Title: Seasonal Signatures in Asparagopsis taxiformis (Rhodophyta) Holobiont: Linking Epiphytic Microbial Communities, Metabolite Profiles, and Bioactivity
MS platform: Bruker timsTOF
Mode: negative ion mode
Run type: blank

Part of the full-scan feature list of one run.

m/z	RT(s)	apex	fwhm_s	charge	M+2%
174.9928	13	1.4e3	18	-	-
134.9238	22	1.2e3	11	-	-
234.9762	23	1.5e3	12	-	-
144.9651	31	1.6e3	11	-	-
270.9428	32	1.4e3	8	-	-
311.8924	33	1.4e3	8	-	-
397.8606	33	1.4e3	5	-	-
344.8784	34	1.5e3	11	-	-
118.9270	34	1.3e3	27	-	-
291.8962	37	1.5e3	9	-	-
436.8446	38	1.1e3	9	-	-
452.8117	40	1.3e3	13	-	-
370.8732	41	1.4e3	21	-	-
134.9235	42	1.6e3	24	-	-
156.9434	46	1.4e3	27	-	-
270.9424	50	1.2e3	9	-	-
158.9438	56	1.1e3	9	-	-
306.8976	59	1.3e3	7	-	-
142.9962	68	1.2e3	12	-	-
199.1704	87	1.1e3	11	-	-
196.9036	92	1.5e3	29	-	-
174.9928	96	1.3e3	8	-	-
224.9160	105	1.1e3	4	-	-
174.9928	113	1.4e3	25	-	-
199.1706	116	1.2e3	8	-	-
140.9783	129	1.3e3	9	-	-
264.9261	131	1.2e3	11	-	-
142.9964	132	1.2e3	9	-	-
306.8983	133	1.2e3	16	-	-
346.8478	142	1.2e3	10	-	-
255.2333	150	1.5e3	38	-	-
174.9927	155	1.4e3	30	-	-
346.8489	155	1.3e3	10	-	-
162.9604	160	1.5e3	29	-	-
224.9161	162	1.3e3	10	-	-
174.9927	169	1.2e3	25	-	-
306.8981	171	1.4e3	7	-	-
264.9260	172	1.3e3	7	-	-
346.8484	176	1.6e3	47	-	-
140.9784	181	1.3e3	10	-	-
162.9600	183	1.3e3	22	-	-
255.2336	200	1.3e3	11	-	-
174.9929	208	1.3e3	13	-	-
346.8460	217	1.3e3	8	-	-
142.9961	224	1.4e3	7	-	-
204.9708	224	1.2e3	9	-	-
452.8124	231	1.4e3	7	-	-
196.9035	234	1.2e3	31	-	-
204.9715	235	1.4e3	9	-	-
246.9299	237	1.2e3	10	-	-
291.8962	238	1.4e3	11	-	-
239.0777	242	1.1e3	5	-	-
264.9259	244	1.2e3	11	-	-
224.9163	251	1.3e3	6	-	-
118.9271	259	1.1e3	5	-	-
452.8139	261	1.4e3	41	-	-
370.8728	262	1.2e3	14	-	-
224.9162	263	1.4e3	19	-	-
370.8743	269	1.1e3	8	-	-
166.9573	272	1.2e3	8	-	-
255.2335	278	1.2e3	20	-	-
118.9267	279	1.3e3	5	-	-
199.1711	279	1.0e3	10	-	-
417.8577	282	1.3e3	6	-	-
264.9256	283	1.2e3	9	-	-
452.8158	289	1.1e3	8	-	-
612.7969	293	1.2e3	18	-	-
264.9088	294	1.6e3	83	-	-
370.8724	300	1.4e3	7	-	-
397.8609	300	1.2e3	14	-	-
416.9001	300	1.2e3	9	-	-
272.8839	301	1.4e3	25	-	-
417.8578	301	1.2e3	13	-	-
284.8675	302	1.3e3	12	-	-
184.9685	302	1.2e3	10	-	-
118.9518	306	1.3e3	9	-	-
311.8929	312	1.3e3	8	-	-
512.9812	315	1.5e3	20	-	-
612.7977	315	1.2e3	6	-	-
184.9684	318	1.4e3	11	-	-
341.0451	322	1.6e3	16	-	-
156.9213	336	1.5e3	9	-	-
246.9303	337	1.3e3	7	-	-
264.9081	338	1.4e3	19	-	-
410.8262	340	1.1e3	13	-	-
368.8844	346	1.5e3	15	-	-
370.8717	350	1.2e3	10	-	-
450.8214	352	1.4e3	12	-	-
196.9032	356	1.4e3	14	-	-
346.8508	357	1.4e3	39	-	-
237.0984	357	1.2e3	9	-	-
606.7809	359	1.1e3	13	-	-
272.8834	360	1.5e3	33	-	-
410.8259	361	1.4e3	23	-	-
408.8557	362	1.4e3	47	-	-
390.8320	363	1.3e3	11	-	-
456.8032	366	1.1e3	11	-	-
562.7999	368	1.4e3	64	-	-
308.1870	368	1.3e3	7	-	-
425.8451	369	1.4e3	36	-	-
